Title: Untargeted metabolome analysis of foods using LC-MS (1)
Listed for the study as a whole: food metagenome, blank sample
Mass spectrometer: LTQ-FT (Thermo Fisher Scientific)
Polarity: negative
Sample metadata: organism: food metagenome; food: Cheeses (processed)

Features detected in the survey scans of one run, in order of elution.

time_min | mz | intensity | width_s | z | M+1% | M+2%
37.41 | 514.268 | 3.3e4 | 12 | 1 | 32 | -
37.41 | 1139.507 | 3.2e4 | 15 | 1 | 56 | -
37.44 | 586.237 | 7.5e4 | 17 | - | - | -
37.44 | 1425.816 | 5.6e4 | 12 | 1 | 68 | 29
37.44 | 111.653 | 2.9e4 | 22 | - | - | -
37.47 | 762.343 | 1.5e5 | 13 | 1 | 34 | 6
37.47 | 1204.616 | 1.5e5 | 17 | - | - | -
37.47 | 613.862 | 4.6e4 | 8 | - | - | -
37.47 | 1206.621 | 3.6e4 | 17 | - | - | -
37.47 | 789.246 | 3.5e4 | 7 | - | - | -
37.47 | 690.609 | 3.5e4 | 10 | - | - | -
37.47 | 552.477 | 3.2e4 | 14 | - | - | -
37.49 | 729.377 | 9.8e4 | 13 | 2 | 69 | -
37.49 | 1000.466 | 4.1e4 | 15 | 1 | 36 | -
37.49 | 841.430 | 3.5e4 | 15 | - | - | -
37.49 | 729.343 | 3.1e4 | 12 | 1 | 31 | -
37.52 | 811.421 | 1.4e5 | 15 | 1 | 33 | 10
37.52 | 1157.589 | 4.5e4 | 13 | 1 | 59 | -
37.52 | 1075.558 | 2.6e4 | 11 | 1 | 51 | -
37.55 | 1053.488 | 1.2e5 | 13 | 1 | 47 | 12
37.55 | 672.301 | 2.8e4 | 13 | 1 | 38 | -
37.57 | 685.317 | 8.0e4 | 32 | 1 | 38 | -
37.57 | 690.578 | 4.6e4 | 29 | - | - | -
37.57 | 613.851 | 4.1e4 | 19 | - | - | -
37.57 | 927.529 | 3.4e4 | 13 | 1 | 45 | -
37.57 | 391.136 | 3.3e4 | 16 | - | - | -
37.57 | 441.199 | 3.0e4 | 17 | 1 | 24 | -
37.57 | 552.469 | 2.7e4 | 14 | - | - | -
37.60 | 595.274 | 8.0e4 | 14 | - | - | -
37.60 | 790.892 | 4.1e4 | 11 | 2 | 71 | -
37.60 | 437.204 | 3.0e4 | 14 | - | - | -
37.65 | 909.543 | 1.1e5 | 11 | 1 | 39 | -
37.65 | 869.427 | 9.5e4 | 17 | 1 | 41 | 11
37.65 | 1253.690 | 7.8e4 | 11 | 2 | 148 | -
37.65 | 805.447 | 3.7e4 | 11 | 1 | 21 | -
37.68 | 930.419 | 8.4e4 | 14 | 1 | 40 | 16
37.68 | 1180.608 | 4.8e4 | 13 | 1 | 60 | 22
37.68 | 596.279 | 4.1e4 | 14 | - | - | -
37.68 | 350.172 | 3.7e4 | 13 | - | - | -
37.71 | 824.454 | 5.6e4 | 14 | 1 | 46 | -
